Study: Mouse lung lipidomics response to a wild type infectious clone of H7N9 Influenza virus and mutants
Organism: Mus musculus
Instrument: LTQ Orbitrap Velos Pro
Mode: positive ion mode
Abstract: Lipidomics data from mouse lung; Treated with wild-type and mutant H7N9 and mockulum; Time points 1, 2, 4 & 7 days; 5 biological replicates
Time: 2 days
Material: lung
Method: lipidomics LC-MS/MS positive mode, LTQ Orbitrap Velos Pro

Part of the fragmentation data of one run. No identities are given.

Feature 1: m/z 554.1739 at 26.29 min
strong (>30%): 199.133 311.295
medium (5-30%): 100.112
weak (<5%): 95.086 104.107 109.102 125.842 184.074 324.225 334.899 360.849 470.242 545.888

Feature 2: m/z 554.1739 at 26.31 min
strong (>30%): 199.095 311.271 491.417
medium (5-30%): 312.125 473.470 478.424 495.812 509.455 535.599 536.434 537.333
weak (<5%): 497.189 508.554 519.652

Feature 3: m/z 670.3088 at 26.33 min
strong (>30%): 653.373
medium (5-30%): 505.097 614.316 652.463
weak (<5%): 485.494 489.311 572.634 589.463 607.532 608.374 612.543 613.420 625.541 635.631

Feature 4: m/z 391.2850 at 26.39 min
strong (>30%): 113.045 148.963 279.089
medium (5-30%): 71.084 166.969 260.939 373.312
weak (<5%): 195.151 251.143 279.880 331.000 346.319 347.393 374.400

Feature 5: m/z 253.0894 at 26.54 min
strong (>30%): 194.968 210.925 235.129
medium (5-30%): 168.980 174.963 177.081 193.130 197.147 207.234 217.209 236.015
weak (<5%): 123.092 137.080 192.194

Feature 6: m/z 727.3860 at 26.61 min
strong (>30%): 629.592 654.341 669.409
medium (5-30%): 369.226 370.292 607.634 653.442 655.030 709.594
weak (<5%): 448.193 597.555 630.314 670.440 710.434

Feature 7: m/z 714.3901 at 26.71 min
strong (>30%): 369.183 557.207 613.270 669.333
medium (5-30%): 181.026 184.073 313.120
weak (<5%): 129.860 219.176 245.094 283.109 339.172 353.185 501.145

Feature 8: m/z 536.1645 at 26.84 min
strong (>30%): 149.045 281.051 299.062 415.037
medium (5-30%): 167.056 221.084 223.064 239.095 326.966 341.018 344.977 359.029
weak (<5%): 147.066 225.043

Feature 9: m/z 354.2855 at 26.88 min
strong (>30%): 103.058 175.053
medium (5-30%): 267.014 337.249
weak (<5%): 294.167 296.267 309.191 319.266

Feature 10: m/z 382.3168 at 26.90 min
strong (>30%): 103.060 175.097 364.289
medium (5-30%): 337.235 346.324 365.228
weak (<5%): 201.141 269.197 276.817 293.157 303.291 323.284 335.705 340.202

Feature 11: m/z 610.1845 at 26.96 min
strong (>30%): 221.084 285.010 355.070
medium (5-30%): 149.045 239.095 266.999 281.052 299.062 344.976 400.985 415.038 418.997
weak (<5%): 167.055 225.043

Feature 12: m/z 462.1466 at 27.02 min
strong (>30%): 445.108
medium (5-30%): 399.304 417.122 444.382
weak (<5%): 100.109 123.028 192.012 290.204 332.321 381.197 388.067 402.275 430.276 443.413

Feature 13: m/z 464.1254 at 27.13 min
strong (>30%): 419.353 445.355 446.419 447.174
medium (5-30%): 401.285 403.426 404.277 427.323 428.463
weak (<5%): 165.031 307.130 334.256 400.281 417.355

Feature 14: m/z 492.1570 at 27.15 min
strong (>30%): 447.315
medium (5-30%): 141.086 429.176 473.470 474.375 475.344
weak (<5%): 123.113 289.215 342.027 362.246 432.506 433.724 434.416 448.262

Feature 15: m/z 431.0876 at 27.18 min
strong (>30%): 98.984 149.045 343.016 361.026
medium (5-30%): 151.042 167.055 208.953 210.950 311.295 326.984 341.018 342.019 359.029 360.029

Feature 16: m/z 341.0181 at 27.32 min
strong (>30%): 281.215 285.244 323.156 324.964
medium (5-30%): 209.118 211.121 253.155 267.224 299.239 305.192 309.280 322.166 324.084 326.019

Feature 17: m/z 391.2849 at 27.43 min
strong (>30%): 113.073 148.971 279.141
medium (5-30%): 166.996 261.136 373.331
weak (<5%): 279.816 333.267 345.337 346.305 349.311 355.237 374.319

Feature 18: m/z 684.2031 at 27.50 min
strong (>30%): 149.045 221.084 225.043 341.018 355.070 359.029
medium (5-30%): 167.055 239.095 281.052 285.010 299.062 400.985 418.995 429.090

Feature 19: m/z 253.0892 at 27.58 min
strong (>30%): 195.018 210.995 235.224
medium (5-30%): 125.162 165.211 168.985 177.097 193.117 197.151 207.152 210.208 217.154
weak (<5%): 151.050 174.912

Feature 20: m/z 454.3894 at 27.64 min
strong (>30%): 135.037 391.245 409.271
medium (5-30%): 395.333 436.322 437.343
weak (<5%): 95.087 117.145 153.122 391.894 397.235 412.202 418.288 422.454

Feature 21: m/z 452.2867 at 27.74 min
strong (>30%): 407.218 434.435
medium (5-30%): 258.259 389.429 408.252 435.396 443.994
weak (<5%): 341.290 367.152 392.249 393.367 394.354 416.070 418.509

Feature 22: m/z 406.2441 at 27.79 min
strong (>30%): 295.109
medium (5-30%): 182.955 277.023 389.379
weak (<5%): 111.129 113.137 136.937 164.973 249.146 295.849 347.271 349.250

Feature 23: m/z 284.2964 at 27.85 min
strong (>30%): 239.120 266.138 267.145 268.091
medium (5-30%): 166.122 192.991 200.250 222.952 224.171 224.971 238.202 242.223 248.276 252.183

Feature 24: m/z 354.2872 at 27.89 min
strong (>30%): 103.050 175.060 337.236
medium (5-30%): 266.982
weak (<5%): 163.141 294.280 309.220 318.322 335.407

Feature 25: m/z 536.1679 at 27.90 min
strong (>30%): 149.045 281.051 299.062 415.037
medium (5-30%): 167.055 221.084 223.064 239.095 326.966 341.018 344.977 359.029
weak (<5%): 147.066 225.043

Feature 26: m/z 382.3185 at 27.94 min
strong (>30%): 103.013 175.051 337.233 364.240
medium (5-30%): 322.217 323.220 365.199
weak (<5%): 222.046 283.192 284.190 319.290 324.049 336.349 347.302

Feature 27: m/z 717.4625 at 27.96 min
strong (>30%): 700.451
medium (5-30%): 532.389 619.594 644.519 699.620
weak (<5%): 184.093 191.124 410.184 586.625 643.540 654.517 657.960 672.335 681.525

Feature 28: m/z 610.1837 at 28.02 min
strong (>30%): 355.070
medium (5-30%): 149.045 221.085 239.095 266.998 281.052 285.010 299.062 311.295 344.977 400.985 415.037 418.996
weak (<5%): 167.056

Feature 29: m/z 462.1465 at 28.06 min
strong (>30%): 445.161
medium (5-30%): 399.322 417.206 444.468
weak (<5%): 123.100 137.091 169.116 308.380 332.213 381.262 402.309 427.307 443.520 446.067

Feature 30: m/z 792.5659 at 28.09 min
strong (>30%): 184.073
medium (5-30%): 185.077 465.234 509.206 607.558
weak (<5%): 342.777 420.496 495.566 511.404 549.418 606.553 651.220 651.462 725.374

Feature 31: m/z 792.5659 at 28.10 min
strong (>30%): 607.596
medium (5-30%): 605.553 606.676 651.571 774.655
weak (<5%): 184.089 608.412 652.589 668.410 692.570 749.489 756.522 774.030 775.566

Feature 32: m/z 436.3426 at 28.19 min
strong (>30%): 98.984 100.112
medium (5-30%): 149.024 210.948 212.947 436.346
weak (<5%): 220.916 286.792 333.016 347.331

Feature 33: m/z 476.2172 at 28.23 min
strong (>30%): 371.212 413.161 416.309 431.296 458.436 459.291
medium (5-30%): 326.874 341.221 346.274 369.135 395.276 417.314 420.291 467.559

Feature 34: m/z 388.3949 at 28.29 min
strong (>30%): 296.365 297.321 325.216 343.120 370.269 371.222
medium (5-30%): 163.022 207.086 237.855 269.219 283.197 285.161 309.161 326.228

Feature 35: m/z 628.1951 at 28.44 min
strong (>30%): 223.004 371.039 445.089 593.072
medium (5-30%): 206.937 341.283 355.056 389.150 610.996
weak (<5%): 241.103 297.063 342.317 371.999 609.982

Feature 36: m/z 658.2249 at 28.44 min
strong (>30%): 357.032 371.048 372.062 373.067 447.081 595.198
medium (5-30%): 207.022 223.002 223.959 224.984 355.044 356.018 445.203 446.104

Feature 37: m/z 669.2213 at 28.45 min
strong (>30%): 267.839 291.192 330.823 484.584 534.942 571.566 587.648 598.100 606.698 609.496 613.301 651.571
medium (5-30%): 341.278 355.704

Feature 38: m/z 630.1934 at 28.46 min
strong (>30%): 222.980 371.097 372.067 373.091 447.081 595.078
medium (5-30%): 223.957 224.997 355.135 356.087 357.101 611.281 612.404 613.254

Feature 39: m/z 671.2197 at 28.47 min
strong (>30%): 486.378 535.812 546.525 551.605 572.566 573.603 598.637 625.557 626.603 652.557 653.615 654.349
medium (5-30%): 311.260 614.380

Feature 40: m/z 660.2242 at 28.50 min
strong (>30%): 357.131 373.064 374.059 375.069 447.181 449.212 597.132
medium (5-30%): 222.965 224.979 358.068 359.082 371.090 372.099 448.111

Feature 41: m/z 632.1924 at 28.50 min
strong (>30%): 225.077 373.115 374.115 375.162 449.170 597.120 614.662
medium (5-30%): 223.101 357.096 359.097 371.190 447.191 569.336 613.829

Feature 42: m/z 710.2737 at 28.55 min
strong (>30%): 222.998 370.917 445.059 675.416 692.466 693.570
medium (5-30%): 355.079 525.390 592.327 593.197 647.422 652.389 665.575 691.551

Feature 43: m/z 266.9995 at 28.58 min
strong (>30%): 266.999
weak (<5%): 249.186 250.969

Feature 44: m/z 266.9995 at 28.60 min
strong (>30%): 249.158
medium (5-30%): 107.092 137.104 151.112 155.171 169.116 203.222 207.214 211.137 221.182 231.225 239.079 248.192 250.237

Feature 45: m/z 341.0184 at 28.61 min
strong (>30%): 267.322 285.293 324.956 326.064
medium (5-30%): 81.090 109.132 111.059 123.027 249.255 281.259 299.325 305.187 322.292 323.252

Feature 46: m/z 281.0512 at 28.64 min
strong (>30%): 281.052
medium (5-30%): 265.020
weak (<5%): 104.992 179.093 221.140 254.964 266.999

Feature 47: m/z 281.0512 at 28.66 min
strong (>30%): 221.175 263.216
medium (5-30%): 123.112 141.004 207.112 223.062 235.223 239.136 245.243 264.070
weak (<5%): 183.121 193.101 203.137 281.048

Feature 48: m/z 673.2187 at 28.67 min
strong (>30%): 610.179 638.494 654.473 655.556 656.583
medium (5-30%): 383.279 399.239 431.113 574.547 575.592 579.478 596.207 604.471 615.350

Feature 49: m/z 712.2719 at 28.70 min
strong (>30%): 595.147 614.569 656.470 694.270 695.623
medium (5-30%): 421.461 571.571 613.473 625.421 631.565 654.570 667.627 669.442 695.002

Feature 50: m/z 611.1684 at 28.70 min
strong (>30%): 221.085 285.009 355.071 356.070 357.068
medium (5-30%): 149.045 239.095 281.051 283.048 286.009 287.007 299.062 301.059 402.984

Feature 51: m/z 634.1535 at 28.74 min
strong (>30%): 633.150 634.152
weak (<5%): 632.739 634.423 634.469

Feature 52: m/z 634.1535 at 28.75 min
strong (>30%): 634.148
weak (<5%): 615.808 616.527 617.411

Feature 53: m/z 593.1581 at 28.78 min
strong (>30%): 355.028 574.791 575.477 584.895
medium (5-30%): 194.900 399.221 461.411 497.867 505.251 533.273 535.341 548.466 557.546 576.471

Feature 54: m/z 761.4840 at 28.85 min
strong (>30%): 219.069
medium (5-30%): 183.967 576.490 632.312 688.250 743.614 744.420
weak (<5%): 185.075 203.162 281.092 505.114 506.162 520.335 589.500

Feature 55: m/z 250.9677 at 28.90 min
strong (>30%): 175.004 233.159
medium (5-30%): 117.148 123.128 149.151 159.185 191.136 193.090 205.124 209.118 209.788 215.141 223.141
weak (<5%): 153.153

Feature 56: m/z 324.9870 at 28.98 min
strong (>30%): 307.198
medium (5-30%): 123.066 193.125 223.125 251.216 267.201 269.232 279.121 280.278 289.189 306.200
weak (<5%): 208.984 243.093 283.111

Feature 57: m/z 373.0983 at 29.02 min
strong (>30%): 287.007 357.069
medium (5-30%): 268.996 283.264 285.010 286.010
weak (<5%): 149.044 187.098 197.040 266.999 270.977 283.050 301.059 341.857

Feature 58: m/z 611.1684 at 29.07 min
strong (>30%): 221.084 285.010 355.070 356.071
medium (5-30%): 149.045 222.085 239.095 281.051 282.052 286.010 299.062 300.062 401.986 416.038

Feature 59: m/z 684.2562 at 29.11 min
strong (>30%): 149.045 221.084 341.018 355.070 359.029
medium (5-30%): 167.055 225.043 239.095 281.052 285.010 299.062 400.985 429.088 474.998

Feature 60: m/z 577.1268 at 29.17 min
strong (>30%): 517.393 558.525 559.438 560.342
medium (5-30%): 221.095 265.293 281.137 321.070 355.148 415.046 445.298 489.161 503.427 519.426

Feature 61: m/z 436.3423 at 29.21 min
strong (>30%): 98.984 100.112
medium (5-30%): 149.023 201.818 251.045 436.345
weak (<5%): 96.070 112.861 119.087 141.879 148.044 408.150

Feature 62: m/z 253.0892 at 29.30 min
strong (>30%): 59.089 195.044 210.952 235.177
medium (5-30%): 111.149 151.073 169.108 177.025 179.036 193.006 197.160 207.151 217.153
weak (<5%): 153.075

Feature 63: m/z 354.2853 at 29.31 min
strong (>30%): 103.057 175.042 337.186
medium (5-30%): 266.950 336.232
weak (<5%): 119.068 296.149 309.139 339.105

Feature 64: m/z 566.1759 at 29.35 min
strong (>30%): 521.070
medium (5-30%): 207.062 223.148 281.055 297.137 299.036 371.095 372.163 461.163 503.371 505.861 547.713 548.550 549.452

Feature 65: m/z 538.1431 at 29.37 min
strong (>30%): 505.134 521.101
medium (5-30%): 281.033 283.023 493.384
weak (<5%): 282.008 475.377 476.745 478.092 502.401 503.442 504.243 519.810 522.228

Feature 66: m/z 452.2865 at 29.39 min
strong (>30%): 407.225 434.296
medium (5-30%): 364.191 376.247 389.390 392.195 394.272 433.258 435.403
weak (<5%): 279.030 386.437 396.099 408.128 417.359

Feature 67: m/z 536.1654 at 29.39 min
strong (>30%): 149.045 281.052 299.062 415.038
medium (5-30%): 167.056 221.085 223.064 239.095 341.019 344.977 359.029 503.107
weak (<5%): 147.066 326.966

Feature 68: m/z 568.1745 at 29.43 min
strong (>30%): 505.445 523.310 550.362
medium (5-30%): 283.080 299.129 463.353 481.087 487.501 509.447 510.274 522.592 532.613 551.423 559.715

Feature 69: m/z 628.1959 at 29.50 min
strong (>30%): 341.266 342.251 371.052 445.058
medium (5-30%): 206.977 223.003 269.197 270.192 355.083 565.487 593.271 609.677 610.453 611.394

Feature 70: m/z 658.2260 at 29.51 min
strong (>30%): 357.055 371.062 372.075 373.044 447.105 595.161
medium (5-30%): 223.014 223.979 225.006 355.064 356.038 445.132 640.506 641.462

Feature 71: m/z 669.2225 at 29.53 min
strong (>30%): 311.317 484.429 571.564 581.465 606.547 613.292 650.702 651.442 652.479
medium (5-30%): 213.121 329.246 441.151 597.896 624.693

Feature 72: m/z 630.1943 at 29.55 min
strong (>30%): 223.094 342.388 345.257 371.099 372.068 373.135 420.326 446.920 595.103 611.649 612.510 613.401
medium (5-30%): 225.065 489.487

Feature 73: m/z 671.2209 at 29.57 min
strong (>30%): 573.545 613.309
medium (5-30%): 477.573 483.568 484.972 520.410 551.713 589.378 595.499 597.509 611.465 652.768 653.723 654.521

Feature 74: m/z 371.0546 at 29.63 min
strong (>30%): 259.127 328.985 355.026
medium (5-30%): 129.008 146.976 194.987 241.118 294.941 311.188 353.109
weak (<5%): 268.976 325.268 326.247 354.027

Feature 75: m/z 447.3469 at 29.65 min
strong (>30%): 141.036 289.057 431.159
medium (5-30%): 99.036 148.951 279.152 307.139 335.162 387.280 402.172 429.364 430.431
weak (<5%): 166.968 389.336

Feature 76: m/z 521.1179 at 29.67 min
strong (>30%): 223.031 281.034 297.054 475.374 502.483 503.322
medium (5-30%): 184.013 299.021 422.193 461.374 463.182 476.409 485.337 504.408

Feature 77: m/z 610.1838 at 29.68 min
strong (>30%): 149.045 221.084 281.052 285.010 299.062 355.070
medium (5-30%): 167.056 225.043 239.095 266.999 344.977 400.985 415.038 418.996

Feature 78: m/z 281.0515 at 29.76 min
strong (>30%): 221.197 263.213
medium (5-30%): 235.172 239.086 245.158 264.258
weak (<5%): 175.202 179.129 189.140 193.049 207.115 211.203 223.108 225.099

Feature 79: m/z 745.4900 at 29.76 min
strong (>30%): 184.073 745.482
medium (5-30%): 125.131 181.862 228.790 265.069 289.691 333.882 412.493 461.204 576.345 681.304

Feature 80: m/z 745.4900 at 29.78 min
strong (>30%): 219.097 727.445 728.431
medium (5-30%): 183.984 439.484 461.173 560.421 633.391 647.518 664.572 671.615 672.482 686.730 689.371

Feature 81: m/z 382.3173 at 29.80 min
strong (>30%): 103.027 175.084 323.190 337.203
medium (5-30%): 308.259 324.117 336.417 338.313 340.408 341.250 354.241 365.352
weak (<5%): 322.216 346.267

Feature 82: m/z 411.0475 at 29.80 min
strong (>30%): 217.018
medium (5-30%): 231.079 329.243
weak (<5%): 104.993 175.015 327.079 355.204 369.125

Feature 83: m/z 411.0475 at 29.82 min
strong (>30%): 216.968 355.177
medium (5-30%): 329.282 393.251
weak (<5%): 231.023 351.166 369.218 375.198 392.475

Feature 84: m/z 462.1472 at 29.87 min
strong (>30%): 445.140
medium (5-30%): 399.203 417.079 444.501
weak (<5%): 123.166 195.095 290.256 332.239 341.372 345.295 381.222 388.330 443.380 446.124

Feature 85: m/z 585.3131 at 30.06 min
strong (>30%): 194.977 567.353
medium (5-30%): 309.213 374.150 455.150 487.411 497.419 504.816 522.531 525.340 527.381 540.386 549.312 568.432

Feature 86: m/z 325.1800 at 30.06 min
strong (>30%): 325.180
medium (5-30%): 324.988
weak (<5%): 324.230 324.270 324.328 325.051 325.087 325.117 325.253 325.317 325.343

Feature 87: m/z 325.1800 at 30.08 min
strong (>30%): 307.202
medium (5-30%): 137.082 237.076 265.101 267.163 279.227 280.207 281.317 283.209 289.240 308.128
weak (<5%): 99.108 209.094 251.222

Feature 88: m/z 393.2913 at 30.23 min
strong (>30%): 113.089 148.948 149.972 150.974 280.151 281.155 375.267
medium (5-30%): 154.928 166.957 168.044 169.050 262.120 263.206 279.120

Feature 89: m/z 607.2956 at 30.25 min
strong (>30%): 413.303
medium (5-30%): 216.959 323.201
weak (<5%): 414.222 547.561 588.548 589.411

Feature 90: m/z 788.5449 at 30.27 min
strong (>30%): 603.579
medium (5-30%): 184.021 770.554
weak (<5%): 604.463 638.521 670.567 688.451 711.615 756.585 771.542

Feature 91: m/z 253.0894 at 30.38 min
strong (>30%): 195.023 211.018 235.158
medium (5-30%): 111.136 122.963 157.061 169.023 192.965 196.034 197.140 207.152 217.119 225.187
weak (<5%): 236.085
